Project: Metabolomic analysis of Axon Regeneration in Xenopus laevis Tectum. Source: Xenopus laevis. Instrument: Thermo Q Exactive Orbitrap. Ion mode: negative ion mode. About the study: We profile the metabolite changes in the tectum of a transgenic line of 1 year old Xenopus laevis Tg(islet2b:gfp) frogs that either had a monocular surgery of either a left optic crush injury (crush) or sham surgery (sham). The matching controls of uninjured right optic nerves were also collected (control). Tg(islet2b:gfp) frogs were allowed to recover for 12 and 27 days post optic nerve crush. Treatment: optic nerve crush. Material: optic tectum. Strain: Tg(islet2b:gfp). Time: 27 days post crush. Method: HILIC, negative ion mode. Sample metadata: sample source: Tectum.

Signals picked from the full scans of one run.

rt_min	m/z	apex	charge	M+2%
4.62	789.5382	7.4e4	-	-
4.62	84.0078	6.5e4	-	-
4.62	75.0075	5.9e4	-	-
4.62	336.0782	5.6e4	-	-
4.62	258.8191	5.4e4	-	-
4.62	87.7277	4.5e4	-	-
4.62	107.9847	4.4e4	-	-
4.62	94.9894	3.5e4	-	-
4.62	87.7269	2.9e4	-	-
4.62	126.9794	2.2e4	-	-
4.64	445.6761	1.3e5	-	-
4.64	212.9790	1.3e5	-	-
4.64	126.8800	1.3e5	-	-
4.64	246.1250	1.3e5	-	-
4.64	244.9856	1.3e5	-	-
4.64	125.8721	1.2e5	-	-
4.64	307.9612	1.2e5	-	-
4.64	174.9554	1.2e5	-	-
4.64	409.6567	1.2e5	-	-
4.64	179.9022	1.2e5	-	-
4.64	157.8718	1.2e5	-	-
4.64	191.8547	1.2e5	-	-
4.64	184.0741	1.1e5	-	-
4.64	184.8860	1.1e5	-	-
4.64	217.8655	1.1e5	-	-
4.64	68.9945	1.1e5	-	-
4.64	169.8733	1.0e5	-	-
4.64	417.6448	9.7e4	-	-
4.64	208.8370	9.6e4	-	-
4.64	209.0615	9.3e4	-	-
4.64	185.8652	9.1e4	-	-
4.64	386.0754	8.8e4	-	-
4.64	501.7209	8.6e4	-	-
4.64	328.1283	8.6e4	-	-
4.64	128.8771	8.3e4	-	-
4.64	471.7100	8.3e4	-	-
4.64	139.0011	8.3e4	-	-
4.64	174.0452	8.2e4	-	-
4.64	172.0924	8.2e4	-	-
4.64	157.8703	8.1e4	-	-
4.64	228.9940	7.8e4	-	-
4.64	219.0905	7.5e4	-	-
4.64	238.0931	7.5e4	-	-
4.64	256.8222	7.4e4	-	-
4.64	495.7299	7.3e4	-	-
4.64	165.8433	7.2e4	-	-
4.64	252.1089	7.1e4	-	-
4.64	240.8554	6.9e4	-	-
4.64	92.9269	6.9e4	-	-
4.64	297.8694	6.9e4	-	-
4.64	188.9327	6.9e4	-	-
4.64	172.0268	6.5e4	-	-
4.64	114.0163	6.4e4	-	-
4.64	253.8270	6.2e4	-	-
4.64	174.8643	6.2e4	-	-
4.64	144.9909	6.2e4	-	-
4.64	249.9419	6.1e4	-	-
4.64	181.8369	6.1e4	-	-
4.64	159.8688	5.9e4	-	-
4.64	224.0773	5.9e4	-	-
4.64	87.7254	5.6e4	-	-
4.64	275.8245	5.6e4	-	-
4.64	309.9587	5.5e4	-	-
4.64	178.9768	5.4e4	-	-
4.64	299.8666	5.3e4	-	-
4.64	126.9349	5.3e4	-	-
4.64	140.9852	5.2e4	-	-
4.64	168.8749	5.2e4	-	-
4.64	145.9409	5.1e4	-	-
4.64	103.0138	5.0e4	-	-
4.64	178.8149	4.9e4	-	-
4.64	267.8482	4.9e4	-	-
4.64	391.1895	4.8e4	-	-
4.64	248.8873	4.7e4	-	-
4.64	172.0946	4.7e4	-	-
4.64	153.9914	4.6e4	-	-
4.64	176.0422	4.6e4	-	-
4.64	105.9594	4.6e4	-	-
4.64	87.7220	4.5e4	-	-
4.64	220.8141	4.5e4	-	-
4.64	186.8831	4.2e4	-	-
4.64	142.8958	4.1e4	-	-
4.64	300.0970	4.1e4	-	-
4.64	117.0193	4.1e4	-	-
4.64	227.7932	3.5e4	-	-
4.64	96.9590	3.4e4	-	-
4.64	87.7236	3.4e4	-	-
4.64	352.0731	3.3e4	-	-
4.64	287.0786	3.3e4	-	-
4.64	87.7241	3.3e4	-	-
4.64	135.0292	3.2e4	-	-
4.64	110.9990	3.2e4	-	-
4.64	191.9286	3.0e4	-	-
4.64	118.0037	3.0e4	-	-
4.64	87.7261	3.0e4	-	-
4.64	121.0133	3.0e4	-	-
4.64	128.9320	3.0e4	-	-
4.64	423.2077	2.9e4	-	-
4.64	131.0351	2.9e4	-	-
4.64	306.7728	2.6e4	-	-
4.64	194.9239	2.5e4	-	-
4.64	130.9557	2.3e4	-	-
4.64	992.9007	2.3e4	-	-
4.64	182.9880	2.2e4	-	-
4.64	192.0510	2.0e4	-	-
4.64	168.9888	2.0e4	-	-
4.64	164.1016	1.9e4	-	-
4.64	121.0033	1.9e4	-	-
4.64	87.0075	1.8e4	-	-
4.65	180.9726	8.3e4	-	-
4.65	87.7284	2.8e4	-	-
4.65	130.0136	1.3e4	-	-
4.67	91.8757	2.1e4	-	-
4.74	137.0082	1.3e5	-	-
4.74	91.4908	1.6e4	-	-
4.74	154.8978	1.2e4	-	-
4.76	194.1031	9.8e4	-	-
4.76	156.0554	3.3e4	-	-
4.76	140.9852	2.5e4	-	-
4.77	144.9910	5.8e4	-	-
4.77	178.9767	5.5e4	-	-
4.77	344.9794	3.1e4	-	-
4.77	294.9826	1.2e4	-	-
4.83	305.9638	1.3e5	-	-
4.83	497.7271	1.3e5	-	-
4.83	157.8718	1.3e5	-	-
4.83	187.1066	1.3e5	-	-
4.83	416.6088	1.3e5	-	-
4.83	184.8860	1.2e5	-	-
4.83	174.8644	1.2e5	-	-
4.83	102.9557	1.1e5	-	-
4.83	75.0075	1.1e5	-	-
4.83	159.8594	1.1e5	-	-
4.83	499.7244	1.1e5	-	-
4.83	68.9945	1.1e5	-	-
4.83	244.9855	1.0e5	-	-
4.83	246.1250	1.0e5	-	-
4.83	135.0750	1.0e5	-	-
4.83	238.8583	1.0e5	-	-
4.83	473.7072	9.8e4	-	-
4.83	191.8547	9.5e4	-	-
4.83	307.9615	9.5e4	-	-
4.83	454.6771	9.2e4	-	-
4.83	238.0932	9.2e4	-	-
4.83	253.8271	9.0e4	-	-
4.83	92.9269	8.9e4	-	-
4.83	192.9285	8.8e4	-	-
4.83	188.9328	8.8e4	-	-
4.83	297.8696	8.3e4	-	-
4.83	171.8705	8.1e4	-	-
4.83	174.0452	7.6e4	-	-
4.83	314.1129	6.8e4	-	-
4.83	162.9022	6.4e4	-	-
4.83	220.8142	6.3e4	-	-
4.83	162.8342	5.9e4	-	-
4.83	328.1283	5.7e4	-	-
4.83	105.9594	5.7e4	-	-
4.83	194.9150	5.2e4	-	-
4.83	153.9915	5.1e4	-	-
4.83	178.9038	4.9e4	-	-
4.83	145.9409	4.8e4	-	-
4.83	94.9239	4.8e4	-	-
4.83	87.7265	4.5e4	-	-
4.83	96.9590	4.5e4	-	-
4.83	258.9164	4.4e4	-	-
4.83	261.8134	4.4e4	-	-
4.83	176.0423	4.3e4	-	-
4.83	194.9882	4.3e4	-	-
4.83	128.9321	4.2e4	-	-
4.83	118.0036	3.8e4	-	-
4.83	126.9349	3.7e4	-	-
4.83	789.4990	3.6e4	-	-
4.83	121.0285	3.4e4	-	-
4.83	194.9239	3.3e4	-	-
4.83	87.7218	3.2e4	-	-
4.84	87.7261	4.2e4	-	-
4.84	181.8993	3.9e4	-	-
4.86	418.0813	3.7e4	-	-
4.86	285.9088	1.8e4	-	-
4.86	239.9131	1.1e4	-	-
4.88	81.9769	1.9e4	-	-
4.88	368.0844	1.3e4	-	-
4.88	87.7204	1.1e4	-	-
4.90	94.9894	2.0e4	-	-
4.98	197.8026	8.6e4	-	-
4.98	187.8605	8.5e4	-	-
4.98	409.6566	5.3e4	-	-
4.98	156.0560	3.6e4	-	-
4.98	260.1408	2.6e4	-	-
4.98	89.0232	1.9e4	-	-
4.98	191.9286	1.7e4	-	-
4.98	244.0958	1.6e4	-	-
4.98	789.5233	1.2e4	-	-
4.98	501.7204	9.5e3	-	-
4.98	294.9824	9.3e3	-	-
4.98	441.4825	8.5e3	-	-
4.98	117.0185	8.2e3	-	-
4.98	441.5189	7.8e3	-	-
5.00	262.9763	5.0e3	-	-
5.02	166.8329	1.2e5	-	-
5.02	195.8165	4.8e4	-	-
5.04	162.8341	2.6e4	-	-
5.04	144.9766	9.1e3	-	-
5.05	114.9888	8.2e3	-	-
5.07	203.8442	1.3e5	-	-
5.07	415.6477	1.3e5	-	-
5.07	84.9500	1.3e5	-	-
5.07	437.6880	1.3e5	-	-
5.07	179.8415	1.2e5	-	-
5.07	159.8445	1.2e5	-	-
5.07	182.8963	1.2e5	-	-
5.07	173.0845	1.1e5	1	-
5.07	221.8005	1.0e5	-	-
5.07	161.8493	9.9e4	-	-
5.07	223.7985	9.6e4	-	-
5.07	102.9558	9.6e4	-	-
5.07	126.8801	9.5e4	-	-
5.07	287.0848	9.4e4	-	-
5.07	92.9269	9.2e4	-	-
5.07	163.8463	8.7e4	-	-
5.07	469.7133	8.5e4	-	-
5.07	128.8772	8.3e4	-	-
5.07	204.9438	8.1e4	-	-
5.07	467.7160	8.0e4	-	-
5.07	180.9727	7.5e4	-	-
5.07	157.8624	7.3e4	-	-
5.07	128.9587	7.2e4	-	-
5.07	127.8964	6.4e4	-	-
5.07	445.6762	6.4e4	-	-
5.07	211.8307	6.3e4	-	-
5.07	418.6062	6.1e4	-	-
5.07	199.7998	5.7e4	-	-
5.07	169.8734	5.7e4	-	-
5.07	225.7958	5.7e4	-	-
5.07	409.6569	5.6e4	-	-
5.07	184.8861	5.3e4	-	-
5.07	416.6089	5.1e4	-	-
5.07	265.8514	5.0e4	-	-
5.07	174.8644	5.0e4	-	-
5.07	232.1092	4.9e4	-	-
5.07	94.9240	4.9e4	-	-
5.07	157.8719	4.9e4	-	-
5.07	104.9528	4.7e4	-	-
5.07	267.8485	4.7e4	-	-
5.07	471.7101	4.7e4	-	-
5.07	248.8874	4.6e4	-	-
5.07	238.8583	4.6e4	-	-
5.07	420.6034	4.6e4	-	-
5.07	215.8684	4.6e4	-	-
5.07	171.8705	4.5e4	-	-
5.07	224.0774	4.3e4	-	-
5.07	246.1250	4.0e4	-	-
5.07	258.9162	4.0e4	-	-
5.07	181.8387	4.0e4	-	-
5.07	125.8721	3.7e4	-	-
5.07	217.8655	3.6e4	-	-
5.07	240.8555	3.4e4	-	-
5.07	297.8696	3.3e4	-	-
5.07	209.0615	3.3e4	-	-
5.07	305.9638	3.3e4	-	-
5.07	256.8223	3.3e4	-	-
5.07	168.8748	3.3e4	-	-
5.07	191.8548	3.2e4	-	-
5.07	252.1090	3.2e4	-	-
5.07	238.0932	3.1e4	-	-
5.07	465.7192	3.0e4	-	-
5.07	219.0906	3.0e4	-	-
5.07	258.8192	3.0e4	-	-
5.07	253.8272	2.9e4	-	-
5.07	231.9317	2.8e4	-	-
5.07	307.9612	2.7e4	-	-
5.07	162.9022	2.7e4	-	-
5.07	454.6770	2.7e4	-	-
5.07	248.9608	2.6e4	-	-
5.07	186.8832	2.6e4	-	-
5.07	228.9940	2.6e4	-	-
5.07	159.8595	2.5e4	-	-
5.07	473.7071	2.5e4	-	-
5.07	199.7983	2.5e4	-	-
5.07	138.9060	2.5e4	-	-
5.07	152.8830	2.5e4	-	-
5.07	145.9410	2.2e4	-	-
5.07	121.0034	2.2e4	-	-
5.07	127.8692	2.2e4	-	-
5.07	789.5398	2.0e4	-	-
5.07	879.1741	1.9e4	-	-
5.07	159.8687	1.9e4	-	-
5.07	299.8666	1.9e4	-	-
5.07	181.8369	1.9e4	-	-
5.07	298.0969	1.7e4	-	-
5.07	182.9881	1.6e4	-	-
5.07	183.8479	1.5e4	-	-
5.07	452.6802	1.5e4	-	-
5.07	456.6742	1.4e4	-	-
5.07	250.8845	1.4e4	-	-
5.07	898.3365	1.4e4	-	-
5.07	130.0500	1.3e4	-	-
5.07	414.6117	1.3e4	-	-
5.07	91.8757	1.3e4	-	-
5.07	450.6833	1.2e4	-	-
5.07	87.7262	1.2e4	-	-
5.07	241.7583	1.2e4	-	-
5.07	138.0188	9.7e3	-	-
5.07	436.5767	9.0e3	-	-
5.07	223.0836	8.2e3	-	-
5.07	311.1691	7.9e3	-	-
5.07	245.9475	7.2e3	-	-
5.09	94.9894	8.0e3	-	-
5.09	227.8943	4.9e3	-	-
5.12	105.0182	7.8e4	-	-
5.12	189.9310	3.7e4	-	-
5.12	179.8413	2.5e4	-	-
5.12	247.8903	5.6e3	-	-
5.14	87.7201	5.9e3	-	-
5.16	249.0994	5.2e3	-	-
5.16	159.9936	5.0e3	-	-
5.16	434.5795	4.9e3	-	-
5.18	128.9586	5.3e4	-	-
5.19	82.9706	1.1e5	-	-
5.19	264.1357	6.0e3	-	-
5.21	137.0080	8.5e3	-	-
5.23	197.8124	4.3e4	-	-
5.23	195.8157	3.4e4	-	-
5.23	189.9311	2.9e4	-	-
5.23	199.8099	2.1e4	-	-
5.23	208.9342	1.1e4	-	-
5.23	168.9888	1.1e4	-	-
5.23	211.0584	1.1e4	-	-
5.23	170.9435	6.4e3	-	-
5.23	131.0352	5.0e3	-	-
5.25	219.8552	9.8e4	-	-
5.25	105.0182	4.9e4	-	-
5.25	108.9008	4.3e4	-	-
5.25	112.8950	6.7e3	-	-
5.25	253.1122	4.8e3	-	-
5.26	94.9239	1.1e4	-	-
5.26	185.8652	6.0e3	-	-
5.28	423.2077	1.8e4	1	29
5.28	274.8902	1.3e4	-	-
5.28	789.5127	1.0e4	-	-
5.28	177.8649	9.1e3	-	-
5.28	409.1917	8.7e3	-	-
5.28	325.1847	8.2e3	-	-
5.28	318.0874	5.4e3	-	-
5.28	178.8148	5.1e3	-	-
5.30	138.8592	1.2e5	-	-
5.30	82.9529	1.2e5	-	-
5.30	118.9297	1.2e5	-	-
5.30	155.8734	9.8e4	-	-
5.30	126.8800	7.1e4	-	-
5.30	189.8576	5.6e4	-	-
5.30	221.8002	4.9e4	-	-
5.30	128.8771	4.8e4	-	-
5.30	172.0912	4.7e4	-	-
5.30	110.8979	4.5e4	-	-
5.30	174.8643	4.1e4	-	-
5.30	180.9725	4.1e4	-	-
5.30	184.8859	3.7e4	-	-
5.30	223.7984	3.6e4	-	-
5.30	120.9268	3.5e4	-	-
5.30	148.0065	3.4e4	-	-
5.30	127.8963	3.3e4	-	-
5.30	157.8718	3.1e4	-	-
5.30	305.9635	3.0e4	-	-
5.30	174.9554	2.8e4	-	-
5.30	238.8582	2.7e4	-	-
5.30	225.7956	2.7e4	-	-
5.30	179.9022	2.6e4	-	-
5.30	130.9567	2.5e4	-	-
5.30	165.0004	2.4e4	-	-
5.30	328.1281	2.4e4	1	-
5.30	157.8702	2.3e4	-	-
5.30	168.8748	2.3e4	-	-
5.30	196.9465	2.2e4	-	-
5.30	156.0558	2.2e4	1	-
5.30	186.8830	2.2e4	-	-
5.30	125.8719	1.8e4	-	-
5.30	212.9207	1.8e4	-	-
5.30	208.0693	1.7e4	-	-
5.30	264.8613	1.6e4	-	-
5.30	202.8917	1.6e4	-	-
5.30	391.1894	1.5e4	-	-
5.30	186.9177	1.5e4	-	-
5.30	183.8477	1.5e4	-	-
5.30	164.8319	1.5e4	-	-
5.30	248.9606	1.4e4	-	-
5.30	309.9586	1.3e4	-	-
5.30	185.8448	1.3e4	-	-
5.30	192.8628	1.2e4	-	-
5.30	178.9036	1.2e4	-	-
5.30	272.0092	1.1e4	-	-
5.30	142.8957	1.1e4	-	-
5.30	182.0219	1.0e4	-	-
5.30	293.0896	1.0e4	-	-
5.30	91.0048	9.9e3	-	-
5.30	162.8163	9.7e3	-	-
5.30	316.9482	9.5e3	-	-
5.30	261.9804	9.0e3	-	-
5.30	206.7891	8.9e3	-	-
5.30	173.8675	8.9e3	-	-
